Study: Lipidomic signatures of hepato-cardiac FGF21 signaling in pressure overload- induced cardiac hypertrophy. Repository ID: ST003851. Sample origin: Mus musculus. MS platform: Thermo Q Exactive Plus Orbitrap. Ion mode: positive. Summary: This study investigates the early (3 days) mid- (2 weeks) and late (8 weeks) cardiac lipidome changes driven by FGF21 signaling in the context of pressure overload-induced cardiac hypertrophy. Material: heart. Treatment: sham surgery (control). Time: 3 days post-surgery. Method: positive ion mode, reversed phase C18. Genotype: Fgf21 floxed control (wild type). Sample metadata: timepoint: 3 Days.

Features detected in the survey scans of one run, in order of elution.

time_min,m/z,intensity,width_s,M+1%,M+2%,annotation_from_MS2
13.16,772.5869,2.1e6,14,-,-,C43H83NO8P+
13.20,804.5864,6.1e7,8,50,16,
13.20,799.6692,2.6e7,10,36,6,
13.20,802.6322,7.7e6,14,46,16,PC 37:1; C45H88NO8P [M+H]+
13.20,780.5908,5.0e6,8,50,-,C45H83NO7P+
13.20,834.6001,3.2e6,25,48,-,PC 40:6; C48H84NO8P [M+H]+
13.20,830.6050,3.0e6,8,49,-,C49H85NO7P+
13.20,772.6220,2.2e6,8,39,-,C44H87NO7P+
13.20,652.6718,2.2e6,15,37,9,
13.26,748.6225,8.3e6,10,46,10,PC O-34:0; C42H86NO7P [M+H]+
13.29,686.5728,7.1e6,5,46,-,C43H76NO5+
13.29,704.5599,4.0e6,6,41,-,C39H79NO7P+
13.32,774.6379,4.3e6,12,48,11,PC O-36:1; C44H88NO7P [M+H]+
13.32,807.6094,2.4e6,12,23,-,
13.36,730.5754,7.6e6,8,46,-,C41H81NO7P+
13.36,606.5827,3.1e6,8,43,-,
13.39,758.2221,1.5e7,6,-,-,
13.39,780.5907,1.4e7,8,45,11,
13.39,890.6624,2.6e6,8,58,-,PC 44:6; C52H92NO8P [M+H]+
13.39,835.6640,2.3e6,6,43,-,C47H93N2NaO6P+
13.39,916.6782,2.2e6,6,59,17,PC 46:7; C54H94NO8P [M+H]+
13.43,813.6800,1.8e8,8,46,13,SM 42:2;O2; C47H93N2O6P [M+H]+
13.43,184.0730,4.6e6,8,5,-,
13.46,787.6637,3.3e8,8,43,8,
13.46,809.6502,2.8e6,10,57,11,
13.46,800.6516,2.3e6,10,51,12,PC O-38:2; C46H90NO7P [M+H]+
13.49,816.6460,5.7e7,10,52,14,PC 38:1; C46H90NO8P [M+H]+
13.49,662.5724,1.9e7,6,45,-,DG 38:4; C41H72O5 [M+NH4]+
13.49,790.6320,8.0e6,8,57,15,PC 36:0; C44H88NO8P [M+H]+
13.49,688.5874,2.3e6,12,-,-,
13.49,874.6999,1.9e6,10,57,-,
13.53,756.5907,7.1e6,8,47,-,
13.53,782.6073,2.8e6,8,44,-,
13.59,594.5823,2.2e7,6,43,-,
13.59,576.5714,1.3e7,6,-,-,
13.59,638.5725,5.8e6,8,40,-,C39H76NO5+
13.59,748.5861,2.2e6,6,46,-,
13.63,774.6013,1.1e7,8,47,11,C43H85NO8P+
13.63,664.5881,2.3e6,6,42,-,
13.63,758.6062,2.0e6,8,44,-,C43H85NO7P+
13.66,620.5987,1.4e7,6,44,-,
13.66,602.5878,6.9e6,6,44,-,C40H76NO2+
13.66,707.7032,2.1e6,8,-,-,
13.66,816.7021,1.9e6,9,23,-,
13.70,842.6626,3.2e6,18,53,14,PC 40:2; C48H92NO8P [M+H]+
13.70,790.6887,2.1e6,6,24,-,
13.75,664.5879,2.4e6,5,42,9,
13.75,827.6992,2.2e6,8,52,15,
13.77,801.6787,1.0e8,5,47,11,
13.77,823.6651,3.7e6,8,48,12,
13.88,608.5987,6.4e6,5,45,-,
13.88,590.5879,3.5e6,5,43,-,
13.94,832.2409,2.4e6,5,76,-,
13.96,647.4593,3.5e7,6,47,11,
13.96,750.5594,9.1e6,40,51,12,
13.97,634.6145,9.2e6,5,45,9,
13.97,764.5747,5.7e6,55,52,14,
13.97,616.6034,4.7e6,5,44,-,
13.97,663.4541,2.2e6,58,46,11,
14.04,815.6937,9.2e7,6,47,11,
14.07,744.5933,8.9e6,5,53,-,
14.07,727.5667,5.9e6,5,51,13,
14.07,837.6808,4.2e6,9,48,13,
14.07,844.6782,2.2e6,10,53,15,PC 40:1; C48H94NO8P [M+H]+
14.07,786.6397,2.2e6,5,52,-,C45H89NO7P+
14.14,648.6294,1.5e7,6,45,10,Cer 42:2;O2; C42H81NO3 [M+H]+
14.14,630.6182,7.3e6,6,45,9,C42H80NO2+
14.14,735.7338,2.3e6,6,55,14,
14.17,622.6137,3.9e7,6,44,-,
14.17,604.6032,2.2e7,6,43,-,C40H78NO2+
14.17,709.7184,6.3e6,6,-,-,
14.17,723.7339,4.6e6,6,-,-,
14.17,680.6666,3.3e6,6,-,-,
14.23,870.6952,2.4e6,9,55,15,PC 42:2; C50H96NO8P [M+H]+
14.25,648.6303,9.0e6,5,46,-,
14.25,630.6195,4.7e6,5,46,-,
14.32,829.7163,2.9e6,7,54,14,
14.33,824.6556,4.9e6,5,60,17,
14.42,636.6295,2.2e7,4,47,10,
14.42,618.6188,1.1e7,4,44,-,Cer 41:1;O2; C41H81NO3 [M+H-H2O]+
14.42,723.7341,5.0e6,4,45,-,
14.42,658.6107,3.5e6,4,42,-,
14.42,737.7495,2.4e6,4,54,-,
14.46,814.6642,2.4e8,5,54,13,
14.46,197.0805,1.2e7,5,-,-,
14.46,797.6447,3.2e6,5,56,-,
14.46,795.6292,2.2e6,7,68,-,
14.46,812.6573,2.1e6,7,-,-,
14.65,828.6496,2.4e6,4,59,-,
14.66,650.6440,4.0e7,4,48,11,
14.66,632.6344,2.0e7,4,45,10,
14.66,737.7493,7.7e6,4,51,-,C47H97N2O3+
14.66,751.7647,3.6e6,4,53,-,
14.66,708.6974,2.6e6,4,43,-,
14.70,699.5949,2.0e6,20,47,-,
14.80,812.6480,8.8e8,6,56,19,
14.80,795.6275,4.8e8,6,58,16,
14.80,197.0804,8.6e7,6,11,-,
14.80,854.7003,3.5e7,8,59,19,
14.80,840.6841,2.1e7,8,58,19,C49H95NO7P+
14.80,467.3145,1.4e7,8,-,-,
14.80,399.2519,1.3e7,6,-,-,C25H35O4+
14.80,645.4871,1.3e7,8,46,-,
14.80,535.3772,1.3e7,8,-,-,
14.80,855.6847,1.2e7,8,52,-,
14.80,713.5493,1.1e7,10,-,-,
14.80,603.4395,1.1e7,8,-,-,
14.80,854.6826,9.5e6,8,-,-,
14.80,839.6642,8.4e6,8,80,43,
14.80,577.4239,8.3e6,8,-,-,
14.80,509.3613,7.7e6,10,-,-,
14.80,441.2987,7.7e6,6,-,-,
14.80,853.6802,7.2e6,8,-,-,
14.80,896.7472,6.1e6,8,77,24,
14.80,882.7317,5.5e6,8,55,26,
14.80,671.5024,5.5e6,8,50,-,
14.80,237.1114,5.2e6,6,-,-,C13H17O4+
14.80,331.1893,5.1e6,10,-,-,C20H27O4+
14.80,868.7160,4.6e6,8,64,-,
14.80,1464.9871,4.5e6,10,78,-,
14.80,597.4875,4.1e6,10,48,-,
14.80,817.6075,3.9e6,6,-,-,
14.80,1447.9601,3.1e6,10,74,-,
14.80,826.6683,2.4e6,8,54,-,
14.83,647.5031,8.7e7,10,45,10,
14.83,990.7528,4.0e6,6,76,-,C65H96O6 [M+NH4]+
14.87,1497.9762,1.3e7,8,59,18,
14.94,623.5027,1.0e7,9,44,-,
14.94,1491.0024,9.7e6,9,86,-,
14.94,573.4872,9.0e6,6,39,-,
14.94,1440.9879,8.4e6,6,89,43,
14.94,1473.9742,6.1e6,9,88,-,
14.94,1423.9611,5.3e6,6,87,39,
14.94,650.5217,2.9e6,9,-,-,
14.94,547.4711,2.1e6,9,41,-,C35H63O4+
14.94,1414.9722,2.1e6,6,90,44,
14.97,966.7522,1.4e7,9,71,-,TG 60:13; C63H96O6 [M+NH4]+
14.97,966.7274,2.2e6,6,-,-,
15.01,599.5026,3.3e8,8,42,-,
15.01,1467.0029,1.6e8,8,92,43,
15.01,1449.9772,9.7e7,8,90,43,
15.01,1042.7832,8.8e6,6,70,-,
15.01,1016.7678,3.8e6,6,77,-,C67H98O6 [M+NH4]+
15.01,617.5116,3.0e6,8,49,-,
15.01,337.2724,2.3e6,13,30,-,C21H37O3+
15.01,1471.9564,2.1e6,11,93,-,
15.01,890.7218,2.1e6,11,58,55,
15.05,916.7372,5.3e6,13,66,-,
15.05,940.7371,5.0e6,6,67,-,
15.08,882.7319,3.6e7,6,63,-,
15.08,942.7525,3.6e7,9,65,-,TG 58:11; C61H96O6 [M+NH4]+
15.08,625.5183,2.3e7,9,43,7,
15.08,1493.0174,1.6e7,9,85,-,
15.08,1475.9910,1.2e7,9,90,-,
15.08,942.7309,6.4e6,9,71,-,
15.08,984.8011,4.7e6,9,72,-,
15.08,1012.8305,4.1e6,13,71,-,
15.08,1026.8465,1.9e6,6,67,-,
15.11,992.7655,7.7e7,6,65,-,TG 62:14; C65H98O6 [M+NH4]+
15.11,1034.8160,9.9e6,6,77,-,
15.11,1062.8463,7.1e6,6,77,-,
15.11,1044.7994,4.4e6,6,74,-,C69H106NO6+
15.11,878.7223,4.0e6,8,62,-,
15.15,1018.7841,6.6e6,9,78,-,
15.15,623.5024,2.9e6,15,-,-,
15.15,866.7223,2.4e6,21,63,-,TG 52:7; C55H92O6 [M+NH4]+
15.19,1443.0039,5.3e6,11,89,42,
15.19,816.7065,3.9e6,8,50,16,
15.19,1425.9772,3.5e6,11,80,36,
15.22,601.5166,1.1e8,8,39,9,
15.22,1469.0188,9.6e7,8,91,42,
15.22,994.7831,6.4e7,6,75,27,
15.22,1451.9924,5.7e7,8,90,40,
15.22,918.7533,4.4e7,15,64,-,
15.22,994.7615,9.3e6,6,100,31,
15.22,1036.8319,6.9e6,6,78,-,
15.22,918.7323,6.9e6,10,75,-,
15.22,1064.8622,5.2e6,6,75,-,
15.22,960.8007,4.8e6,13,75,-,
15.22,575.5029,3.0e6,8,43,-,
15.22,1078.8780,2.3e6,6,79,-,
15.22,840.7063,2.2e6,6,56,-,TG 50:6; C53H90O6 [M+NH4]+
15.26,627.5339,1.6e7,10,43,8,
15.26,1478.0066,1.1e7,10,90,40,
15.26,1495.0330,1.0e7,10,77,32,
15.26,842.7226,7.5e6,8,56,16,TG 50:5; C53H92O6 [M+NH4]+
15.26,968.7452,4.2e6,8,-,-,
15.26,1010.8164,3.5e6,11,77,-,
15.26,1023.8182,1.9e6,8,-,-,
15.29,892.7382,2.2e7,8,60,-,
15.29,868.7383,1.8e7,8,60,20,
15.29,1020.8000,5.6e6,8,75,-,
15.29,934.7847,3.6e6,8,61,-,
15.29,892.7183,3.3e6,8,77,-,
15.29,910.7852,2.9e6,8,71,26,
15.33,894.7530,9.0e7,8,60,18,
15.33,936.8016,1.1e7,8,64,21,
15.33,964.8306,9.4e6,10,-,-,
15.33,895.7374,6.9e6,8,45,-,
15.33,978.8469,4.6e6,8,72,27,
15.33,1000.8313,2.4e6,6,77,-,
15.33,966.8378,2.1e6,8,-,-,
15.36,944.7657,2.3e8,6,60,5,TG 58:10; C61H98O6 [M+NH4]+
15.36,986.8159,1.5e7,6,78,-,
15.36,1014.8467,1.3e7,6,76,-,
15.36,1028.8626,8.1e6,6,79,-,
15.36,986.7915,2.6e6,6,69,-,
15.36,830.7230,2.1e6,8,54,-,C52H96NO6+
15.40,880.7144,8.0e7,8,64,24,
15.40,968.7690,7.3e7,8,69,12,
15.40,863.6911,5.9e7,6,63,-,
15.40,994.7841,3.6e7,8,70,-,TG 62:13; C65H100O6 [M+NH4]+
15.40,881.7024,2.0e7,6,-,-,
15.40,197.0805,1.4e7,8,-,-,C10H13O4+
15.40,922.7633,1.0e7,8,71,26,
15.40,1010.8160,6.1e6,8,73,-,
15.40,994.7596,5.4e6,6,72,-,
15.40,950.7947,4.4e6,8,76,28,
15.40,1038.8471,4.0e6,8,65,-,
15.40,1052.8627,2.8e6,8,70,-,
15.40,964.8095,2.6e6,10,-,-,
15.40,399.2517,1.9e6,10,-,-,
15.46,946.7793,1.9e8,6,47,6,
15.46,601.5186,5.7e7,10,41,-,
15.46,1471.0337,2.5e7,10,84,40,
15.46,1016.8619,1.6e7,6,71,25,
15.46,988.8314,1.6e7,6,71,-,
15.46,1454.0076,1.5e7,8,84,39,
15.46,1030.8777,8.7e6,6,71,-,
15.46,906.7541,5.6e6,8,59,80,
15.46,1445.0193,4.3e6,8,84,41,
15.46,975.8180,4.2e6,6,45,-,
15.46,575.5027,3.5e6,10,42,-,C37H67O4+
15.46,792.7073,3.4e6,6,49,-,
15.46,932.7697,3.2e6,10,66,-,TG 57:9; C60H98O6 [M+NH4]+
15.46,988.8068,3.0e6,6,66,-,
15.46,1002.8468,2.8e6,8,77,-,
15.46,1427.9921,2.6e6,8,91,40,
15.46,1016.8338,2.5e6,12,69,-,
15.50,970.7829,5.0e7,14,69,-,TG 60:11; C63H100O6 [M+NH4]+
15.50,996.7992,3.3e7,8,73,-,
15.50,1480.0226,6.7e6,8,85,43,
15.50,818.7229,5.7e6,8,52,-,
15.50,629.5499,5.3e6,8,46,9,
15.50,996.7752,5.1e6,8,71,-,
15.50,1497.0490,4.2e6,8,65,24,
15.50,1012.8311,4.1e6,14,74,-,
15.50,1040.8615,3.7e6,12,61,-,
15.50,1054.8777,2.3e6,14,78,-,
15.50,1066.8776,1.9e6,8,73,-,
15.53,844.7383,4.6e7,8,59,17,TG 50:4; C53H94O6 [M+NH4]+
15.53,886.7855,5.6e6,8,63,16,
15.53,971.7641,5.6e6,12,-,-,
15.53,914.8149,4.8e6,8,66,22,
15.53,944.7471,4.6e6,6,78,-,
15.53,1015.8501,3.1e6,8,-,-,
15.53,928.8311,2.8e6,8,66,-,
15.53,894.7326,2.5e6,23,-,-,
15.57,870.7539,8.5e7,8,62,18,
15.57,938.8154,2.7e7,6,66,26,
15.57,868.7387,1.6e7,8,-,-,
15.57,980.8620,1.5e7,6,68,-,
15.57,912.8003,6.5e6,8,65,-,
15.57,938.7927,5.8e6,6,-,-,
15.57,966.8218,5.5e6,8,-,-,
15.57,952.8309,4.9e6,6,65,-,
15.57,937.7982,3.3e6,8,-,-,
15.57,954.8464,3.3e6,8,67,-,
15.57,980.8353,2.8e6,8,60,-,
15.57,901.7237,2.7e6,6,-,-,
15.57,910.7827,1.9e6,8,71,-,
15.60,896.7639,4.4e8,6,53,14,
15.60,966.8463,2.8e7,6,67,24,
15.60,946.7615,2.3e7,12,-,-,
15.60,920.7485,1.4e7,10,91,-,
15.64,920.7685,2.8e8,6,64,-,
15.64,946.7811,1.8e8,8,59,-,
15.64,947.7655,2.9e7,8,-,-,
15.64,990.8471,1.8e7,14,66,-,
15.64,1016.8622,1.5e7,8,74,-,
15.64,962.8157,1.3e7,8,71,-,
15.64,988.8318,1.1e7,8,70,25,
15.64,1004.8626,7.8e6,8,74,-,
15.64,1030.8781,7.4e6,8,70,-,
15.64,949.7701,3.0e6,6,-,-,
15.64,925.7242,2.3e6,8,51,-,
15.64,988.8072,2.2e6,8,65,-,
15.64,961.7970,2.1e6,10,84,53,
15.64,1002.8467,1.9e6,8,79,56,
15.64,951.7399,1.9e6,8,68,-,
15.67,972.7995,2.8e7,8,71,-,
15.67,577.5188,4.7e6,10,38,-,C37H69O4+
15.67,972.7762,4.0e6,8,78,-,
15.67,1014.8479,3.5e6,8,74,70,
15.67,1447.0347,2.6e6,10,84,40,
15.67,832.7389,1.9e6,8,52,-,TG 49:3; C52H94O6 [M+NH4]+
15.67,1042.8784,1.9e6,8,76,-,
15.71,996.8001,1.8e7,8,75,9,C65H106NO6+
15.71,884.7703,1.1e7,10,61,17,
15.71,1022.8158,1.1e7,8,-,-,C67H108NO6+
15.71,858.7548,8.9e6,8,58,17,TG 51:4; C54H96O6 [M+NH4]+
15.71,996.7756,2.9e6,6,71,-,
15.71,603.5348,2.1e6,10,48,-,
15.74,922.7827,2.5e8,8,60,20,
15.74,948.7963,1.4e8,8,53,22,
15.74,964.8316,1.7e7,8,66,-,
15.74,992.8621,1.5e7,8,71,23,
15.74,1018.8781,1.1e7,8,75,26,
15.74,1006.8784,8.8e6,8,73,-,
15.74,1032.8937,6.8e6,8,66,22,
15.74,908.7706,6.0e6,8,57,-,
15.74,882.7556,3.3e6,10,60,-,TG 53:6; C56H96O6 [M+NH4]+
15.74,978.8471,2.8e6,8,67,-,C63H112NO6+
15.74,992.8358,2.3e6,18,74,-,
15.74,927.7407,2.3e6,8,62,-,
15.77,934.7851,7.0e6,8,63,-,TG 57:8; C60H100O6 [M+NH4]+
15.77,960.8004,3.1e6,8,70,-,
15.77,794.7235,2.8e6,8,-,-,
15.81,846.7532,1.1e8,8,52,14,TG 50:3; C53H96O6 [M+NH4]+
15.81,820.7390,3.4e7,6,54,-,TG 48:2; C51H94O6 [M+NH4]+
15.81,888.8011,1.0e7,8,-,-,
15.81,998.8130,9.5e6,27,71,-,TG 62:11; C65H104O6 [M+NH4]+
15.81,1024.8317,8.7e6,8,70,-,
15.81,930.8466,5.6e6,10,-,-,
15.81,862.7860,3.8e6,6,-,-,
15.81,890.8170,2.6e6,12,-,-,
15.84,872.7685,5.6e8,6,58,17,
15.84,899.7692,5.2e7,12,33,-,
15.84,942.8467,3.4e7,8,62,21,
15.84,914.8155,2.6e7,8,60,-,
15.84,956.8628,1.3e7,8,70,21,
15.84,913.7948,5.0e6,8,-,-,
15.84,940.8088,4.2e6,8,64,-,
15.84,928.8314,3.8e6,12,62,-,
15.84,903.7398,3.3e6,6,70,22,
15.84,877.7254,3.1e6,6,55,-,
15.84,902.7977,2.4e6,6,20,-,
15.87,898.7765,5.0e8,6,47,14,
15.87,968.8623,3.0e7,6,64,24,
15.87,940.8317,2.0e7,8,67,-,
15.87,982.8784,1.3e7,6,69,23,
15.87,922.7624,1.3e7,10,74,-,
15.87,896.7501,6.6e6,8,69,-,
15.87,968.8369,6.2e6,6,74,50,
15.87,954.8468,3.9e6,6,66,58,
15.91,922.7825,1.7e8,6,55,-,
15.91,924.7972,1.1e8,14,-,-,TG 56:6; C59H102O6 [M+NH4]+
15.91,896.7706,8.6e7,6,62,-,
15.91,966.8475,1.1e7,14,-,-,
15.91,992.8621,1.1e7,14,71,-,
15.91,948.7778,1.0e7,10,-,-,
15.91,964.8320,1.0e7,8,70,-,
15.91,974.7919,9.9e6,10,73,-,
15.91,1006.8784,6.5e6,8,73,-,
15.91,938.8160,5.1e6,8,-,-,C60H108NO6+
15.91,925.7812,4.4e6,16,-,-,
15.91,980.8622,3.6e6,8,66,74,
15.94,948.7973,1.2e8,6,55,-,
15.94,974.8152,5.0e7,6,71,-,
15.94,990.8473,9.2e6,6,73,-,
15.94,1018.8786,7.3e6,12,69,-,
15.94,1032.8941,5.7e6,8,73,7,
15.94,834.7550,5.0e6,8,55,-,C52H100NO6+
15.94,1016.8633,4.8e6,8,64,15,
15.94,1044.8941,3.1e6,8,78,-,
15.94,1058.9097,2.6e6,8,76,-,
15.98,860.7705,1.5e7,8,60,17,TG 51:3; C54H98O6 [M+NH4]+
15.98,1000.8313,8.1e6,10,77,-,TG 62:10; C65H106O6 [M+NH4]+
16.01,950.8121,6.5e7,10,63,24,
16.01,925.8033,5.9e7,14,-,-,
16.01,886.7860,1.8e7,8,59,20,
16.01,912.8014,1.1e7,8,63,-,
16.01,994.8770,8.0e6,14,66,-,
16.01,967.8508,6.6e6,14,-,-,
16.01,951.7956,6.0e6,12,56,-,
16.01,1020.8923,5.9e6,10,70,-,
16.01,1008.8936,5.5e6,12,72,-,C65H118NO6+
16.05,976.8295,3.7e7,10,77,30,TG 60:8; C63H106O6 [M+NH4]+
16.05,906.7907,8.5e6,10,64,-,
16.05,936.8009,6.9e6,10,65,-,TG 57:7; C60H102O6 [M+NH4]+
16.05,910.7860,5.1e6,8,64,16,
16.05,977.8107,4.3e6,6,-,-,
16.05,1026.8471,3.5e6,14,75,-,C67H112NO6+
16.05,1046.9096,3.3e6,8,78,-,
16.05,932.8059,2.3e6,8,71,-,
16.05,1060.9241,2.2e6,12,76,-,
16.08,822.7547,2.7e7,8,55,16,TG 48:1; C51H96O6 [M+NH4]+
16.08,796.7391,6.0e6,8,51,-,TG 46:0; C49H94O6 [M+NH4]+
16.08,962.8163,3.7e6,10,73,-,
16.11,874.7823,6.7e8,8,54,15,
16.11,848.7697,2.0e8,8,57,16,TG 50:2; C53H98O6 [M+NH4]+
16.11,901.7845,5.0e7,12,-,-,
16.11,944.8620,3.2e7,8,68,21,
16.11,916.8316,2.6e7,8,66,-,
16.11,970.8781,2.0e7,6,67,22,
16.11,958.8785,1.3e7,8,64,23,
16.11,890.8165,9.2e6,8,55,25,
16.11,601.5187,7.1e6,8,35,-,C39H70O5 [M+H-H2O]+
16.11,915.8123,4.4e6,8,-,-,
16.11,932.8628,4.4e6,6,74,19,
